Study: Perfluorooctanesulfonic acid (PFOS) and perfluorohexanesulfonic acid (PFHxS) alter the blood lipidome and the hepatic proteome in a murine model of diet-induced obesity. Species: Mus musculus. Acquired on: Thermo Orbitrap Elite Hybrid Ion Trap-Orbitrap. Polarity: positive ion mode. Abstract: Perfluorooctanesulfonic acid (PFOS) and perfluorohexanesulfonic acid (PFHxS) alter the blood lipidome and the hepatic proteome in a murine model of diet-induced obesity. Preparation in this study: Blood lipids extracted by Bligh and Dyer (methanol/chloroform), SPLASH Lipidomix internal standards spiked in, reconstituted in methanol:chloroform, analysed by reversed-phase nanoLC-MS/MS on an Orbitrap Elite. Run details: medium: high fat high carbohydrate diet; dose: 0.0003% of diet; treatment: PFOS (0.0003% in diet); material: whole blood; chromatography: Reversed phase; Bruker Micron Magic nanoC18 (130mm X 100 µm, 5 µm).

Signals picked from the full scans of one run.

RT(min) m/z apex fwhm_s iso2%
1.14 658.370 4.4e5 58 -
1.14 1018.259 3.5e5 32 -
1.20 708.169 9.2e6 72 -
1.20 710.166 2.5e6 72 -
1.20 1261.325 1.0e6 81 -
1.20 786.601 6.3e5 112 -
1.20 879.237 4.7e5 59 -
1.20 745.419 4.1e5 56 -
1.20 679.155 3.8e5 30 -
1.30 1113.287 3.7e6 83 -
1.30 891.230 2.5e6 83 -
1.30 1187.305 2.0e6 81 -
1.30 1022.238 5.1e5 65 -
1.30 782.206 5.0e5 24 -
1.35 779.208 2.8e6 58 -
1.35 1115.285 1.4e6 81 -
1.35 1259.325 8.1e5 83 -
1.35 774.252 8.0e5 40 -
1.35 763.445 7.7e5 15 -
1.35 838.216 7.7e5 98 -
1.35 810.600 6.7e5 105 -
1.35 471.061 5.0e5 30 -
1.35 1375.336 4.1e5 27 -
1.39 485.113 3.6e8 15 28
1.39 489.106 5.3e6 15 -
1.39 1262.324 8.2e5 84 -
1.39 719.417 7.9e5 54 -
1.39 400.985 6.1e5 101 -
1.39 475.004 6.1e5 109 -
1.39 873.200 5.3e5 69 -
1.39 785.588 5.2e5 62 -
1.39 595.154 4.4e5 21 -
1.39 947.218 4.2e5 43 -
1.44 463.131 5.8e6 15 -
1.44 446.120 3.9e6 15 -
1.44 1186.307 2.0e6 86 -
1.44 615.139 1.4e6 37 33
1.44 521.118 9.2e5 98 -
1.44 893.228 7.2e5 86 -
1.44 373.081 5.6e5 39 -
1.44 476.307 4.6e5 12 -
1.44 736.576 4.4e5 40 -
1.44 1210.267 3.9e5 28 -
1.50 707.169 1.7e7 72 -
1.50 635.130 9.3e6 16 26
1.50 834.219 6.6e6 88 51
1.50 709.167 6.3e6 70 -
1.50 1225.299 4.6e6 90 102
1.50 1111.288 3.9e6 83 -
1.50 610.184 3.2e6 37 29
1.50 1114.286 2.4e6 83 -
1.50 1299.318 1.9e6 86 -
1.50 785.413 1.7e6 108 -
1.50 1189.303 9.1e5 81 -
1.50 502.124 8.6e5 58 -
1.50 595.137 6.6e5 79 -
1.55 1151.280 6.0e6 96 96
1.55 1133.269 2.7e6 87 90
1.55 593.158 1.4e6 109 -
1.55 1061.252 1.3e6 79 -
1.55 907.259 1.0e6 86 -
1.55 662.154 8.1e5 86 -
1.55 1116.284 7.2e5 75 -
1.55 785.146 6.2e5 43 -
1.55 652.145 5.3e5 68 -
1.61 929.224 2.0e7 92 67
1.61 661.154 9.4e5 72 -
1.61 1136.248 8.0e5 60 59
1.61 667.176 7.5e5 105 -
1.61 918.190 6.4e5 55 -
1.61 762.590 5.0e5 75 -
1.61 653.124 5.0e5 52 -
1.65 781.187 1.6e7 51 44
1.65 1003.243 1.3e7 95 74
1.65 913.193 8.0e6 70 65
1.65 963.251 4.4e6 102 72
1.65 1300.318 2.1e6 87 75
1.65 545.079 1.0e6 60 -
1.65 721.184 9.5e5 58 -
1.65 1006.221 9.2e5 69 79
1.65 1137.270 8.4e5 76 -
1.65 625.378 6.4e5 17 -
1.65 944.240 5.3e5 39 -
1.71 500.128 5.0e6 61 -
1.71 680.395 3.1e6 18 -
1.71 702.408 2.9e6 18 -
1.71 724.421 2.9e6 21 -
1.71 746.435 2.4e6 21 -
1.71 768.447 2.3e6 18 -
1.71 658.382 2.1e6 21 -
1.71 636.369 1.9e6 18 -
1.71 790.461 1.6e6 18 -
1.71 787.983 1.6e6 21 -
1.71 614.356 1.5e6 17 -
1.71 633.891 1.4e6 30 -
1.71 812.473 1.2e6 15 -
1.71 906.258 1.2e6 89 -
1.71 698.163 1.1e6 72 -
1.71 713.430 1.0e6 15 -
1.71 688.940 9.3e5 15 -
1.71 669.404 9.3e5 15 -
1.71 592.343 9.0e5 15 -
1.71 691.417 8.9e5 17 -
1.71 829.440 8.6e5 108 -
1.71 741.479 8.5e5 32 -
1.71 647.391 8.4e5 21 -
1.71 710.953 8.0e5 15 -
1.71 732.966 7.7e5 17 -
1.71 697.453 7.4e5 37 -
1.71 1062.254 7.4e5 66 -
1.71 735.443 7.1e5 12 -
1.71 662.654 7.0e5 79 -
1.71 666.927 6.8e5 21 -
1.71 834.989 6.7e5 12 -
1.71 700.163 6.4e5 52 -
1.71 589.865 5.0e5 15 -
1.76 633.150 3.3e7 88 29
1.76 765.156 2.6e7 64 44
1.76 985.233 3.8e6 51 56
1.76 699.931 2.7e6 17 -
1.76 721.944 2.5e6 24 -
1.76 677.917 2.4e6 28 -
1.76 743.957 2.3e6 21 -
1.76 655.904 2.3e6 21 -
1.76 765.970 1.9e6 24 -
1.76 1059.251 1.8e6 79 -
1.76 647.166 1.6e6 79 39
1.76 651.145 1.0e6 112 -
1.76 611.878 9.6e5 30 -
1.76 809.996 9.4e5 21 -
1.76 718.913 8.9e5 58 -
1.76 576.410 8.0e5 18 -
1.76 620.437 7.7e5 15 -
1.76 653.427 7.1e5 18 -
1.76 763.492 6.9e5 18 -
1.76 719.968 6.4e5 37 -
1.76 804.551 6.4e5 89 -
1.76 943.240 5.4e5 83 -
1.76 968.246 4.9e5 43 -
1.81 1054.296 2.5e6 46 89
1.81 987.210 2.1e6 50 71
1.81 1294.362 1.3e6 50 -
1.81 756.551 1.2e6 112 -
1.81 675.440 8.5e5 33 -
1.81 833.240 6.0e5 33 -
1.81 735.673 5.4e5 43 -
1.81 795.203 4.9e5 24 -
1.86 1072.306 1.8e7 46 87
1.86 1129.315 4.4e6 43 52
1.86 1146.325 4.4e6 52 99
1.86 1128.314 3.7e6 49 -
1.86 1220.343 3.1e6 52 104
1.86 1295.363 1.8e6 49 74
1.86 661.654 1.2e6 80 -
1.86 740.925 6.3e5 27 -
1.86 716.229 6.3e5 39 -
1.90 760.201 2.2e7 39 44
1.90 499.128 1.8e7 61 -
1.90 924.269 1.0e7 50 65
1.90 998.288 8.7e6 46 76
1.90 776.232 7.1e6 43 46
1.90 702.213 5.4e6 50 41
1.90 575.126 2.6e6 50 -
1.90 857.185 1.9e6 36 45
1.90 982.256 1.9e6 36 77
1.90 631.364 1.2e6 61 -
1.90 649.383 1.1e6 57 -
1.90 637.145 9.8e5 83 -
1.90 642.210 9.5e5 43 -
1.90 864.266 8.0e5 58 -
1.90 561.331 7.4e5 50 -
1.90 1086.322 6.7e5 57 90
1.90 631.414 5.3e5 27 -
1.95 559.132 5.2e8 15 36
1.95 554.177 6.3e7 15 23
1.95 355.070 3.8e7 15 13
1.95 445.120 1.6e7 27 -
1.95 519.139 1.5e7 17 17
1.95 850.250 1.3e7 39 56
1.95 563.124 1.1e7 15 -
1.95 373.098 9.8e6 15 -
1.95 537.150 9.1e6 15 23
1.95 980.277 7.7e6 39 68
1.95 447.117 2.9e6 27 -
1.95 596.198 2.7e6 15 -
1.95 581.113 1.7e6 12 -
1.95 652.874 1.5e6 68 -
1.95 374.097 1.4e6 17 -
1.95 609.349 1.3e6 61 -
1.95 520.333 1.3e6 43 -
1.95 564.821 1.3e6 49 -
1.95 489.055 1.2e6 112 -
1.95 700.234 1.2e6 30 -
1.95 494.173 1.2e6 40 -
1.95 780.458 1.1e6 60 -
1.95 377.263 1.1e6 39 -
1.95 696.900 1.0e6 62 -
1.95 606.370 9.3e5 37 -
1.95 476.307 9.2e5 30 -
1.95 719.466 9.0e5 37 -
1.95 832.240 9.0e5 52 -
1.95 542.808 8.7e5 56 -
1.95 675.942 7.0e5 24 -
1.95 686.182 6.9e5 30 -
1.95 543.099 6.1e5 31 -
1.95 520.795 5.9e5 34 -
1.95 417.034 5.8e5 32 -
1.95 472.275 5.5e5 25 -
2.01 908.238 7.8e6 43 59
2.01 692.406 2.7e6 57 -
2.01 359.028 2.1e6 108 -
2.01 564.358 1.8e6 43 -
2.01 706.190 1.0e6 30 -
2.01 584.356 9.7e5 31 -
2.01 675.390 8.7e5 64 -
2.01 563.074 8.3e5 109 -
2.01 650.397 7.9e5 34 -
2.01 571.345 7.9e5 15 -
2.01 579.106 7.2e5 31 -
2.01 505.087 6.5e5 109 -
2.01 439.125 5.6e5 68 -
2.01 531.817 5.0e5 26 -
2.01 938.285 4.6e5 24 -
2.05 628.195 8.6e6 40 29
2.05 709.148 4.2e6 21 37
2.05 604.354 3.7e6 53 -
2.05 742.494 3.5e6 19 -
2.05 747.450 3.4e6 19 -
2.05 786.520 3.3e6 19 -
2.05 830.547 3.0e6 15 -
2.05 791.475 3.0e6 19 -
2.05 703.423 2.9e6 19 -
2.05 698.468 2.8e6 15 -
2.05 621.136 2.8e6 19 -
2.05 659.397 2.3e6 19 -
2.05 835.502 2.2e6 19 -
2.05 874.572 2.2e6 19 -
2.05 879.528 1.8e6 15 -
2.05 630.861 1.6e6 62 -
2.05 516.301 1.6e6 37 -
2.05 586.834 1.5e6 60 -
2.05 615.371 1.5e6 15 -
2.05 764.197 1.5e6 40 -
2.05 654.442 1.4e6 19 -
2.05 705.190 1.3e6 33 -
2.05 918.599 1.3e6 19 -
2.05 923.554 1.1e6 12 -
2.05 495.285 1.0e6 15 -
2.05 536.834 9.2e5 12 -
2.05 621.102 7.2e5 19 -
2.05 409.175 6.3e5 43 -
2.05 696.437 5.5e5 34 -
2.05 824.484 4.9e5 29 -
2.11 547.118 6.6e6 19 -
2.11 648.380 3.9e6 53 -
2.11 568.191 3.7e6 34 26
2.11 575.096 3.0e6 19 23
2.11 501.125 2.9e6 61 -
2.11 658.646 2.5e6 19 -
2.11 658.146 2.4e6 15 -
2.11 510.108 2.1e6 19 -
2.11 702.499 2.0e6 15 -
2.11 736.432 1.8e6 57 -
2.11 746.525 1.5e6 15 -
2.11 614.447 1.4e6 15 -
2.11 465.083 1.3e6 19 -
2.11 529.139 1.2e6 40 -
2.11 575.622 1.1e6 15 -
2.11 790.552 1.1e6 12 -
2.11 695.655 1.1e6 15 -
2.11 663.428 1.0e6 12 -
2.11 652.411 9.8e5 60 -
2.11 707.455 9.4e5 12 -
2.11 751.481 9.0e5 12 -
2.11 619.402 8.6e5 12 -
2.11 641.882 6.2e5 34 -
2.11 606.871 6.1e5 28 -
2.11 499.275 5.9e5 32 -
2.11 539.210 4.9e5 34 -
2.15 573.147 1.0e7 34 22
2.15 560.327 3.1e6 44 -
2.15 584.127 2.2e6 19 -
2.15 473.099 1.6e6 19 -
2.15 436.089 1.5e6 19 -
2.15 674.887 1.3e6 65 -
2.15 391.064 1.2e6 19 -
2.15 608.385 1.1e6 60 -
2.15 619.098 1.1e6 32 -
2.15 628.383 8.9e5 34 -
2.15 597.856 6.9e5 71 -
2.15 631.351 5.5e5 20 -
2.21 608.847 1.9e6 56 -
2.21 649.145 1.7e6 26 -
2.21 501.078 1.2e6 20 -
2.21 467.102 9.8e5 20 -
2.21 694.423 6.8e5 17 -
2.21 619.869 6.5e5 83 -
2.21 562.343 6.2e5 25 -
2.21 586.303 5.8e5 14 -
2.21 469.081 5.8e5 23 -
2.21 663.895 4.4e5 29 -
2.26 611.356 5.9e5 14 -
2.26 567.330 5.5e5 17 -
2.26 666.372 3.8e5 14 -
2.32 575.105 8.9e6 14 29
2.32 649.124 2.6e6 10 36
2.32 625.283 2.0e6 14 -
2.32 669.309 1.7e6 14 -
2.32 581.257 1.7e6 14 -
2.32 781.130 1.5e6 10 -
2.32 713.335 1.2e6 14 -
2.32 589.121 8.8e5 10 -
2.32 871.179 8.1e5 10 64
2.32 541.262 6.5e5 14 -
2.32 757.361 6.2e5 14 -
2.32 585.288 5.8e5 14 -
2.32 629.314 4.8e5 14 -
2.32 641.325 3.7e5 14 -
2.32 807.449 3.4e5 10 -
2.38 501.087 1.5e6 19 -
2.38 537.231 9.0e5 19 -
2.38 515.102 7.8e5 14 -
2.38 493.205 3.5e5 19 -
2.43 414.215 2.7e5 19 -
2.50 503.306 8.4e4 13 -
2.50 459.280 6.8e4 17 -
2.57 455.249 1.7e5 17 -
2.57 411.223 6.9e4 13 -
2.57 381.079 4.4e4 21 -
2.57 371.227 4.1e4 13 -
2.64 365.105 6.2e5 37 -
2.64 389.178 9.5e4 25 -
2.71 393.083 6.5e4 39 -
2.86 393.298 6.8e4 34 -
3.01 850.250 7.0e4 22 52
3.01 855.205 3.3e4 17 51
3.29 815.214 7.2e4 36 54
3.29 519.139 6.9e4 1289 22
3.29 1037.270 4.5e4 32 81
4.97 850.251 1.2e5 24 -
5.13 815.214 4.5e4 25 52
5.22 851.252 9.4e4 24 36
11.96 446.120 5.4e4 1244 -
12.65 447.117 3.7e4 1248 -
13.85 462.147 4.0e4 444 -
17.26 389.178 5.7e4 12 2
18.40 433.204 1.4e5 11 2
18.40 411.223 3.9e4 11 3
18.58 393.210 4.4e4 12 2
19.30 472.275 9.6e4 13 3
19.30 455.249 9.2e4 16 3
19.34 477.231 2.6e5 13 3
19.52 437.236 9.9e4 9 2
19.52 432.280 8.2e4 9 2
19.52 415.254 5.4e4 9 2
20.02 477.231 4.6e4 14 2
20.18 516.302 2.1e5 17 4
20.21 521.257 5.4e5 17 4
20.21 499.275 2.1e5 15 4
20.30 481.262 1.6e5 11 3
20.30 476.307 1.5e5 11 3
20.34 459.280 8.4e4 11 3
20.82 521.257 5.5e4 17 4
20.90 565.283 1.3e6 15 6
20.90 560.328 7.0e5 15 5
20.90 543.301 6.2e5 15 5
20.90 609.309 1.2e5 17 -
20.98 525.288 2.5e5 16 4
21.03 520.333 1.9e5 13 4
21.03 503.306 1.1e5 12 4
21.50 565.283 1.1e5 14 4
21.50 560.328 5.3e4 16 4
21.57 604.354 9.9e5 14 6
21.57 609.309 9.8e5 11 6
21.57 587.328 7.3e5 11 6
21.57 543.301 6.0e4 14 4
21.67 564.359 3.5e5 11 4
21.67 569.314 2.9e5 11 5
21.67 547.333 1.9e5 11 4
22.08 648.380 8.8e5 15 7
22.08 653.335 7.3e5 15 7
22.08 631.354 5.0e5 15 6
22.15 609.309 1.2e5 18 4
22.15 604.354 1.1e5 18 5
22.15 587.327 8.5e4 18 3
22.15 521.257 7.1e4 18 -
22.15 565.283 5.3e4 20 -
22.15 477.231 4.0e4 18 -
22.23 608.385 3.8e5 15 5
22.23 613.340 2.0e5 15 5
22.23 591.359 1.8e5 15 5
22.23 536.166 6.9e4 266 23
22.23 610.184 3.6e4 280 28
22.62 692.406 7.8e5 18 8
22.62 697.361 5.3e5 18 8
22.62 675.380 3.3e5 18 7
22.62 360.176 1.4e5 18 -
22.62 565.283 9.6e4 18 3
22.62 521.257 6.4e4 18 -
22.62 609.309 6.1e4 18 -
